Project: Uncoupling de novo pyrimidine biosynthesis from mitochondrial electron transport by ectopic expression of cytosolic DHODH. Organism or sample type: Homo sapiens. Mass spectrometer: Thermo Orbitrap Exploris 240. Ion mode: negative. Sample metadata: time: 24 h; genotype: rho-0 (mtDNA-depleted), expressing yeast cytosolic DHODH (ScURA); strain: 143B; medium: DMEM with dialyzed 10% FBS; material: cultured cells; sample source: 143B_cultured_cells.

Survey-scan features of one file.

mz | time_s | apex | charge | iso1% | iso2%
548.854 | 789 | 2.4e5 | - | - | -
213.150 | 789 | 1.3e5 | - | - | -
170.997 | 789 | 1.2e5 | - | - | -
388.867 | 790 | 2.8e5 | - | - | -
185.118 | 790 | 2.5e5 | - | - | -
271.228 | 790 | 1.3e5 | - | - | -
408.835 | 790 | 1.2e5 | - | - | -
351.923 | 791 | 2.5e5 | - | - | -
165.041 | 792 | 2.0e5 | - | - | -
406.840 | 792 | 1.8e5 | - | - | -
90.971 | 792 | 1.7e5 | - | - | -
226.863 | 793 | 4.9e5 | - | - | -
407.838 | 793 | 2.1e5 | - | - | -
115.004 | 793 | 1.3e5 | - | - | -
350.927 | 793 | 1.3e5 | - | - | -
237.134 | 794 | 3.0e5 | - | - | -
392.876 | 794 | 2.7e5 | - | - | -
823.802 | 794 | 2.7e5 | - | - | -
352.924 | 794 | 2.6e5 | - | - | -
564.831 | 794 | 2.4e5 | - | - | -
344.318 | 794 | 2.3e5 | - | - | -
68.996 | 794 | 1.7e5 | - | - | -
428.822 | 795 | 2.7e5 | - | - | -
272.887 | 795 | 1.7e5 | - | - | -
61.000 | 796 | 6.6e5 | - | - | -
157.087 | 796 | 2.2e5 | - | - | -
212.913 | 796 | 1.5e5 | - | - | -
60.986 | 797 | 5.3e5 | - | - | -
89.043 | 798 | 1.5e5 | - | - | -
582.804 | 799 | 1.8e5 | - | - | -
61.004 | 799 | 1.5e5 | - | - | -
294.916 | 800 | 1.6e5 | - | - | -
724.831 | 801 | 6.1e5 | - | - | -
647.839 | 801 | 2.7e5 | - | - | -
166.994 | 801 | 1.5e5 | - | - | -
91.022 | 802 | 8.6e5 | - | - | -
227.202 | 802 | 4.6e5 | - | - | -
87.045 | 802 | 1.8e5 | - | - | -
60.009 | 803 | 7.3e5 | - | - | -
570.836 | 803 | 1.8e5 | - | - | -
184.961 | 803 | 1.6e5 | - | - | -
448.897 | 803 | 1.1e5 | - | - | -
702.848 | 804 | 3.2e5 | - | - | -
269.249 | 804 | 2.8e5 | - | - | -
60.987 | 805 | 5.8e5 | - | - | -
768.795 | 805 | 2.3e5 | - | - | -
218.921 | 805 | 2.0e5 | - | - | -
78.959 | 808 | 4.0e5 | - | - | -
258.913 | 808 | 1.9e5 | - | - | -
85.030 | 808 | 1.7e5 | - | - | -
175.933 | 809 | 2.9e5 | - | - | -
102.056 | 809 | 1.8e5 | - | - | -
658.830 | 809 | 1.7e5 | - | - | -
165.041 | 809 | 1.6e5 | - | - | -
216.925 | 810 | 2.1e5 | - | - | -
61.010 | 810 | 1.6e5 | - | - | -
170.997 | 810 | 1.6e5 | - | - | -
271.228 | 810 | 1.5e5 | - | - | -
641.091 | 811 | 1.1e5 | - | - | -
239.140 | 812 | 2.5e5 | - | - | -
272.887 | 814 | 2.0e5 | - | - | -
166.994 | 814 | 1.8e5 | - | - | -
196.895 | 815 | 3.1e5 | - | - | -
199.134 | 815 | 2.0e5 | - | - | -
350.911 | 816 | 2.0e5 | - | - | -
78.959 | 817 | 3.8e5 | - | - | -
128.997 | 818 | 2.4e5 | - | - | -
194.906 | 820 | 5.9e5 | - | - | -
176.961 | 820 | 3.7e5 | - | - | -
388.867 | 820 | 2.0e5 | - | - | -
392.876 | 821 | 2.4e5 | - | - | -
89.043 | 821 | 1.9e5 | - | - | -
187.098 | 821 | 1.6e5 | - | - | -
350.927 | 821 | 1.5e5 | - | - | -
112.986 | 822 | 8.7e5 | - | - | -
374.878 | 822 | 2.8e5 | - | - | -
636.848 | 822 | 1.8e5 | - | - | -
87.045 | 823 | 2.0e5 | - | - | -
184.961 | 823 | 1.9e5 | - | - | -
388.876 | 823 | 1.7e5 | - | - | -
199.000 | 823 | 1.6e5 | - | - | -
294.916 | 824 | 1.6e5 | - | - | -
249.885 | 825 | 2.7e5 | - | - | -
470.879 | 825 | 1.6e5 | - | - | -
410.849 | 826 | 2.1e5 | - | - | -
281.161 | 826 | 2.0e5 | - | - | -
272.887 | 827 | 1.7e5 | - | - | -
407.837 | 827 | 1.4e5 | - | - | -
82.030 | 827 | 1.2e5 | - | - | -
285.271 | 827 | 1.2e5 | - | - | -
194.906 | 828 | 9.8e5 | - | - | -
230.914 | 828 | 2.7e5 | - | - | -
162.982 | 828 | 2.2e5 | - | - | -
281.249 | 829 | 2.8e5 | - | - | -
90.971 | 829 | 2.2e5 | - | - | -
60.999 | 830 | 5.1e5 | - | - | -
78.959 | 831 | 4.2e5 | - | - | -
157.087 | 833 | 2.9e5 | - | - | -
199.000 | 833 | 1.5e5 | - | - | -
115.076 | 834 | 1.4e5 | - | - | -
61.000 | 836 | 6.1e5 | - | - | -
746.813 | 836 | 5.3e5 | - | - | -
272.887 | 836 | 1.8e5 | - | - | -
213.186 | 836 | 1.5e5 | - | - | -
185.155 | 837 | 1.7e5 | - | - | -
60.986 | 838 | 6.8e5 | - | - | -
570.836 | 838 | 1.9e5 | - | - | -
548.854 | 838 | 1.7e5 | - | - | -
212.912 | 838 | 1.5e5 | - | - | -
85.030 | 838 | 1.8e5 | - | - | -
271.228 | 838 | 1.6e5 | - | - | -
74.025 | 839 | 2.1e5 | - | - | -
470.878 | 839 | 1.3e5 | - | - | -
570.848 | 840 | 8.6e5 | - | - | -
823.801 | 840 | 1.5e5 | - | - | -
165.041 | 840 | 1.4e5 | - | - | -
61.000 | 841 | 6.2e5 | - | - | -
636.848 | 841 | 2.5e5 | - | - | -
735.821 | 842 | 3.0e5 | - | - | -
293.176 | 842 | 1.8e5 | - | - | -
60.991 | 844 | 7.7e5 | - | - | -
768.794 | 845 | 3.7e5 | - | - | -
647.839 | 845 | 2.8e5 | - | - | -
845.785 | 845 | 1.9e5 | - | - | -
388.867 | 845 | 1.6e5 | - | - | -
254.929 | 845 | 1.3e5 | - | - | -
658.830 | 846 | 2.3e5 | - | - | -
88.004 | 846 | 1.1e5 | - | - | -
157.123 | 847 | 2.3e5 | - | - | -
199.134 | 849 | 1.9e5 | - | - | -
185.155 | 849 | 1.3e5 | - | - | -
90.971 | 850 | 1.4e5 | - | - | -
394.884 | 851 | 1.1e6 | - | - | -
143.071 | 851 | 2.3e5 | - | - | -
592.830 | 853 | 6.5e5 | - | - | -
94.990 | 853 | 2.2e5 | - | - | -
166.994 | 853 | 2.1e5 | - | - | -
394.872 | 853 | 1.7e5 | - | - | -
194.906 | 853 | 9.1e5 | - | - | -
614.812 | 853 | 4.6e5 | - | - | -
636.794 | 853 | 4.1e5 | - | - | -
416.866 | 854 | 1.1e6 | - | - | -
226.865 | 854 | 3.0e5 | - | - | -
269.249 | 854 | 2.0e5 | - | - | -
184.961 | 854 | 1.6e5 | - | - | -
438.848 | 855 | 1.0e6 | - | - | -
566.795 | 855 | 3.2e5 | - | - | -
535.794 | 855 | 1.6e5 | - | - | -
346.866 | 856 | 5.5e5 | - | - | -
478.840 | 856 | 4.3e5 | - | - | -
392.857 | 856 | 3.4e5 | - | - | -
544.813 | 856 | 3.3e5 | - | - | -
680.757 | 856 | 2.7e5 | - | - | -
335.876 | 856 | 2.2e5 | - | - | -
423.844 | 856 | 2.1e5 | - | - | -
84.009 | 856 | 1.7e5 | - | - | -
524.803 | 856 | 1.5e5 | - | - | -
112.986 | 857 | 8.9e5 | - | - | -
298.906 | 857 | 4.9e5 | - | - | -
253.217 | 857 | 3.5e5 | - | - | -
520.804 | 857 | 3.2e5 | - | - | -
287.899 | 857 | 2.9e5 | - | - | -
478.812 | 857 | 2.0e5 | - | - | -
536.813 | 858 | 7.2e5 | - | - | -
452.831 | 858 | 6.7e5 | - | - | -
366.862 | 858 | 5.6e5 | - | - | -
60.986 | 858 | 4.9e5 | - | - | -
467.822 | 858 | 2.8e5 | - | - | -
584.776 | 858 | 2.1e5 | - | - | -
446.845 | 859 | 1.2e6 | - | - | -
558.795 | 859 | 9.3e5 | - | - | -
373.867 | 859 | 9.0e5 | - | - | -
340.881 | 859 | 8.4e5 | - | - | -
472.827 | 859 | 7.7e5 | - | - | -
664.760 | 859 | 6.0e5 | - | - | -
399.848 | 859 | 5.8e5 | - | - | -
419.845 | 859 | 5.5e5 | - | - | -
320.885 | 859 | 5.4e5 | - | - | -
505.813 | 859 | 4.8e5 | - | - | -
521.823 | 859 | 3.9e5 | - | - | -
578.791 | 859 | 3.4e5 | - | - | -
600.786 | 859 | 3.2e5 | - | - | -
213.186 | 859 | 1.5e5 | - | - | -
393.863 | 860 | 1.1e6 | - | - | -
585.796 | 860 | 1.1e6 | - | - | -
499.828 | 860 | 6.0e5 | - | - | -
525.809 | 860 | 4.4e5 | - | - | -
631.773 | 860 | 4.1e5 | - | - | -
737.738 | 860 | 3.9e5 | - | - | -
642.777 | 860 | 3.2e5 | - | - | -
837.375 | 860 | 2.4e5 | - | - | -
87.045 | 860 | 2.1e5 | - | - | -
68.996 | 860 | 2.0e5 | - | - | -
823.704 | 860 | 1.8e5 | - | - | -
479.831 | 861 | 1.1e6 | - | - | -
426.849 | 861 | 1.1e6 | - | - | -
638.778 | 861 | 1.0e6 | - | - | -
691.760 | 861 | 6.2e5 | - | - | -
552.810 | 861 | 4.4e5 | - | - | -
764.739 | 861 | 4.3e5 | - | - | -
